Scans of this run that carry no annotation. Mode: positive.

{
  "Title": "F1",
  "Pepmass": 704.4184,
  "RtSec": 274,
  "peaks": [[337.192, 23], [399.149, 25], [605.315, 999], [644.297, 153], [704.415, 427]]
}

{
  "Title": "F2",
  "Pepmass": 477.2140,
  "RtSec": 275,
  "peaks": [[159.081, 34], [193.042, 25], [205.041, 21], [213.165, 35], [215.144, 104], [223.052, 164], [243.174, 41], [271.206, 193], [279.115, 286], [305.034, 184], [335.178, 561], [361.096, 428], [417.160, 999], [477.217, 63]]
}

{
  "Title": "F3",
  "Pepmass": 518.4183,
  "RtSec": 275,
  "peaks": [[83.088, 33], [100.113, 432], [102.092, 43], [249.071, 23], [275.167, 12], [305.133, 60], [361.194, 195], [417.155, 218], [417.254, 153], [473.315, 266], [518.418, 999]]
}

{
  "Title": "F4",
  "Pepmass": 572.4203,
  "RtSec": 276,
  "peaks": [[55.059, 10], [83.089, 7], [100.114, 110], [185.153, 7], [215.146, 14], [223.052, 15], [271.202, 12], [271.214, 15], [279.109, 43], [281.134, 11], [305.038, 11], [305.134, 28], [335.175, 89], [361.095, 25], [361.193, 107], [417.158, 258], [417.252, 56], [417.267, 10], [473.199, 7], [473.234, 25], [473.320, 128], [555.443, 15], [572.421, 999]]
}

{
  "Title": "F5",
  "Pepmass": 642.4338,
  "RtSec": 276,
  "peaks": [[105.068, 28], [119.087, 147], [239.238, 70], [273.208, 23], [357.271, 40], [367.284, 21], [385.296, 238], [456.129, 62], [487.341, 150], [491.343, 45], [505.352, 444], [511.180, 69], [512.195, 83], [513.201, 151], [568.254, 74], [569.252, 144], [607.403, 46], [624.332, 28], [625.324, 999], [625.409, 976], [642.437, 745]]
}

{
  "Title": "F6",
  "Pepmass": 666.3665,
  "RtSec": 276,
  "peaks": [[335.179, 24], [433.156, 27], [453.122, 31], [509.185, 127], [565.246, 86], [621.310, 999], [666.367, 848]]
}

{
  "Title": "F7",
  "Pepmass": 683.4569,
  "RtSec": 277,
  "peaks": [[336.182, 27], [454.124, 25], [455.131, 20], [509.186, 33], [510.188, 108], [511.193, 157], [566.253, 69], [567.252, 162], [621.308, 37], [622.313, 162], [623.315, 999]]
}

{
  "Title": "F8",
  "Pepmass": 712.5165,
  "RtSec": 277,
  "peaks": [[88.076, 193], [88.114, 459], [89.117, 212], [90.124, 41], [184.070, 324], [565.261, 412], [621.306, 999], [621.329, 189], [643.287, 495], [644.289, 165], [694.312, 171], [694.359, 881], [694.385, 457], [695.406, 57]]
}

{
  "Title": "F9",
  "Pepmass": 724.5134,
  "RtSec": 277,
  "peaks": [[100.115, 74], [101.116, 39], [102.129, 315], [103.085, 46], [103.132, 118], [104.073, 45], [184.074, 152], [433.149, 25], [434.163, 25], [505.365, 31], [510.193, 42], [511.195, 33], [567.245, 47], [621.313, 103], [622.313, 221], [623.318, 570], [624.327, 26], [625.323, 30], [664.420, 42], [667.204, 31], [683.197, 51], [683.233, 747], [724.509, 999]]
}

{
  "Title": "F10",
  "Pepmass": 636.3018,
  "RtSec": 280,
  "peaks": [[184.070, 50], [219.173, 83], [239.143, 35], [335.168, 47], [453.127, 31], [509.181, 216], [522.961, 29], [565.235, 228], [565.262, 61], [619.294, 68], [619.327, 48], [621.241, 24], [621.309, 999], [622.305, 24], [622.327, 40], [636.303, 209]]
}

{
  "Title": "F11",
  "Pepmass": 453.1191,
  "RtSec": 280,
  "peaks": [[57.071, 13], [57.077, 7], [129.008, 8], [141.070, 31], [143.085, 22], [147.027, 23], [159.074, 9], [165.007, 9], [175.017, 12], [175.033, 15], [205.031, 13], [205.038, 20], [205.044, 7], [211.050, 7], [223.052, 265], [239.054, 43], [241.066, 29], [317.099, 13], [390.863, 9], [397.061, 220], [453.125, 999]]
}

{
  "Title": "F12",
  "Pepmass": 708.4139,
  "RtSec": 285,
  "peaks": [[88.076, 189], [88.113, 999], [509.184, 42], [565.247, 43], [621.309, 413], [706.143, 67]]
}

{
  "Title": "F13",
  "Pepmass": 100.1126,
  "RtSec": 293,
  "peaks": [[53.043, 41], [55.058, 999], [83.088, 767], [100.115, 650]]
}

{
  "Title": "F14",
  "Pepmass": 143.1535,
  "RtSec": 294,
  "peaks": [[59.063, 171], [60.048, 29], [60.055, 7], [82.998, 6], [84.082, 127], [101.040, 6], [101.108, 220], [101.948, 7], [102.092, 77], [125.110, 8], [143.154, 999]]
}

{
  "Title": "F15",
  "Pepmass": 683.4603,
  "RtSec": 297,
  "peaks": [[59.063, 43], [59.069, 8], [336.173, 10], [455.128, 17], [510.200, 18], [511.197, 36], [545.292, 25], [563.298, 12], [563.389, 25], [579.531, 70], [584.339, 19], [622.312, 65], [623.264, 39], [623.317, 328], [623.349, 23], [623.427, 108], [637.535, 27], [666.344, 20], [683.467, 999]]
}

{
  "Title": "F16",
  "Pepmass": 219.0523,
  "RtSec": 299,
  "peaks": [[54.989, 55], [71.954, 26], [98.976, 999], [158.997, 239], [159.034, 338], [200.930, 21]]
}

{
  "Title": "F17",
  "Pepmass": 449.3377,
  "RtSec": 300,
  "peaks": [[59.063, 501], [84.078, 13], [283.123, 18], [350.170, 18], [350.222, 21], [350.342, 96], [366.159, 23], [390.185, 11], [449.337, 999]]
}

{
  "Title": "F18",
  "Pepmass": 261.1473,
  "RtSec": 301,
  "peaks": [[96.958, 31], [98.976, 999], [99.978, 485], [137.076, 149], [140.003, 590], [140.999, 113], [141.007, 256], [158.020, 160], [158.997, 520], [159.028, 454], [159.996, 120], [160.036, 301], [201.020, 203], [201.042, 180], [201.066, 180], [201.098, 90], [244.138, 99]]
}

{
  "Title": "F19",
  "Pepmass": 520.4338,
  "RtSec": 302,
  "peaks": [[88.077, 193], [88.114, 596], [100.113, 96], [133.085, 15], [135.083, 23], [184.068, 26], [184.075, 40], [357.258, 24], [363.174, 37], [386.286, 25], [386.309, 38], [391.203, 25], [421.264, 133], [437.216, 41], [447.277, 123], [503.257, 15], [503.303, 44], [503.323, 216], [520.432, 999]]
}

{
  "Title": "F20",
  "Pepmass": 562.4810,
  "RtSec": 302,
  "peaks": [[83.089, 192], [87.047, 83], [88.114, 187], [100.112, 448], [463.373, 95], [475.299, 48], [545.502, 104], [562.481, 999]]
}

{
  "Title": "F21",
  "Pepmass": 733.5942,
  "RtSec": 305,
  "peaks": [[184.073, 263], [675.541, 999], [733.592, 166]]
}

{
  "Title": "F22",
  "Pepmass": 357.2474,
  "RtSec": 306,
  "peaks": [[59.065, 10], [79.053, 12], [83.085, 12], [100.117, 107], [118.922, 36], [121.106, 29], [136.932, 94], [162.947, 471], [184.070, 127], [222.021, 20], [228.133, 81], [236.239, 123], [236.246, 21], [252.144, 85], [256.958, 21], [294.216, 23], [348.215, 25], [348.244, 246], [348.253, 193], [357.250, 999]]
}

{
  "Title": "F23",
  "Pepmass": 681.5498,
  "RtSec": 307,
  "peaks": [[59.064, 13], [279.118, 7], [335.165, 7], [335.180, 6], [468.475, 16], [498.483, 117], [509.182, 19], [565.246, 30], [621.307, 123], [621.458, 5], [622.321, 5], [622.476, 261], [663.546, 6], [664.459, 10], [681.550, 999]]
}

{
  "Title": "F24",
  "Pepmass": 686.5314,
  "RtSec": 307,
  "peaks": [[86.097, 20], [100.111, 44], [184.073, 324], [474.454, 36], [514.461, 263], [587.340, 94], [587.384, 54], [638.453, 411], [645.317, 105], [656.978, 42], [669.409, 57], [675.543, 999], [686.533, 972]]
}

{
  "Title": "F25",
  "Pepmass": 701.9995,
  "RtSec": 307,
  "peaks": [[86.097, 7], [184.072, 167], [219.179, 117], [447.276, 17], [456.275, 17], [492.461, 35], [702.006, 999]]
}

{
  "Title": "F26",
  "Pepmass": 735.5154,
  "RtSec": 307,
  "peaks": [[100.120, 21], [184.072, 398], [185.074, 145], [186.072, 53], [444.214, 30], [514.429, 48], [514.460, 124], [552.460, 108], [594.527, 69], [617.191, 132], [638.456, 253], [654.426, 82], [676.476, 166], [676.541, 36], [677.548, 999], [697.525, 333], [705.507, 442], [735.523, 564]]
}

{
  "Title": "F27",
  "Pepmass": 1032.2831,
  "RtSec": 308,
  "peaks": [[104.110, 55], [1032.282, 999]]
}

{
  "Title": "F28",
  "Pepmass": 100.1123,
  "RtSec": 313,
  "peaks": [[53.043, 43], [55.058, 999], [83.088, 727], [100.115, 647]]
}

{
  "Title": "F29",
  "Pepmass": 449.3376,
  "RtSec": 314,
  "peaks": [[59.063, 425], [127.091, 17], [135.078, 9], [149.023, 30], [152.040, 9], [212.132, 11], [271.130, 16], [298.280, 26], [301.133, 12], [350.338, 95], [389.327, 15], [419.245, 154], [449.338, 999]]
}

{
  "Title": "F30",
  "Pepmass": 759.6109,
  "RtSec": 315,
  "peaks": [[184.074, 260], [701.557, 999], [759.601, 211]]
}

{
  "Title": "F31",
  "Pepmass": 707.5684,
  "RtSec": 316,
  "peaks": [[494.484, 21], [494.509, 8], [500.484, 16], [518.489, 11], [524.501, 137], [648.492, 287], [707.564, 999]]
}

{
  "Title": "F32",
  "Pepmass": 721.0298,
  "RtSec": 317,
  "peaks": [[100.114, 14], [101.111, 8], [280.260, 11], [337.191, 7], [461.801, 8], [462.287, 11], [500.483, 60], [501.465, 10], [501.485, 7], [518.487, 28], [518.515, 8], [519.496, 24], [621.347, 358], [622.350, 342], [680.439, 10], [681.443, 10], [691.498, 66], [721.032, 999]]
}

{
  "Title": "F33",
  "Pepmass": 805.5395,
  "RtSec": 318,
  "peaks": [[184.076, 49], [185.177, 31], [219.180, 13], [540.456, 25], [540.486, 28], [664.463, 163], [707.554, 16], [723.539, 586], [724.545, 32], [746.493, 31], [788.501, 21], [788.527, 19], [805.544, 999]]
}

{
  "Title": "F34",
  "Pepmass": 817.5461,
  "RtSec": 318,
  "peaks": [[163.113, 9], [179.104, 18], [184.074, 12], [217.162, 35], [219.175, 391], [260.166, 18], [336.194, 28], [346.177, 42], [526.297, 9], [554.350, 11], [564.344, 168], [576.269, 49], [632.340, 122], [660.414, 20], [688.393, 132], [716.465, 8], [723.543, 14], [744.459, 91], [757.494, 17], [758.573, 10], [759.544, 11], [759.572, 68], [759.598, 13], [772.508, 20], [772.533, 12], [782.512, 53], [800.507, 30], [800.602, 9], [817.541, 999]]
}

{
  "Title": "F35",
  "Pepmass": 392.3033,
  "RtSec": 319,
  "peaks": [[57.074, 27], [71.087, 32], [121.028, 20], [149.024, 999], [150.027, 481], [167.034, 122], [168.037, 53], [271.941, 21], [279.158, 36], [280.163, 66]]
}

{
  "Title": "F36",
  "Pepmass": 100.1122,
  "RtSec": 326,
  "peaks": [[53.043, 45], [55.058, 999], [83.088, 788], [100.115, 728]]
}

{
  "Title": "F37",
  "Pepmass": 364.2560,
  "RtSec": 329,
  "peaks": [[77.042, 30], [83.088, 11], [84.081, 95], [127.086, 26], [136.935, 41], [162.949, 133], [180.079, 31], [222.017, 86], [250.259, 164], [253.157, 55], [281.160, 126], [322.217, 41], [329.248, 42], [347.161, 43], [355.248, 171], [364.255, 999]]
}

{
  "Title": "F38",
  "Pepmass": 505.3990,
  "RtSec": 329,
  "peaks": [[59.064, 382], [100.116, 26], [219.180, 29], [422.206, 27], [470.364, 56], [470.379, 28], [505.405, 999]]
}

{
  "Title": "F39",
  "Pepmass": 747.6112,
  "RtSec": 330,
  "peaks": [[184.073, 435], [689.556, 765], [729.584, 32], [741.564, 17], [747.600, 999]]
}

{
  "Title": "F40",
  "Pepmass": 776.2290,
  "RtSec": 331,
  "peaks": [[146.985, 63], [184.074, 98], [223.065, 37], [266.998, 47], [281.050, 134], [297.078, 77], [341.018, 111], [355.069, 262], [355.095, 40], [371.102, 339], [429.091, 130], [445.122, 178], [503.107, 158], [571.472, 155], [593.456, 999], [617.196, 37], [717.447, 920], [730.533, 74], [741.154, 44], [741.187, 90], [741.231, 61], [745.037, 35], [754.529, 96], [755.543, 47], [776.234, 803]]
}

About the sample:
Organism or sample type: Homo sapiens
Study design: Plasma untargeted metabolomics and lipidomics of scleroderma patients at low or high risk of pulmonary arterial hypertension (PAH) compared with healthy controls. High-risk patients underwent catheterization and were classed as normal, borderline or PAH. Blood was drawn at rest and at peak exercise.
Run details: clinical group: healthy control; method: reversed-phase LC-MS, positive mode, QTOF; material: plasma; treatment: peak exercise
Title: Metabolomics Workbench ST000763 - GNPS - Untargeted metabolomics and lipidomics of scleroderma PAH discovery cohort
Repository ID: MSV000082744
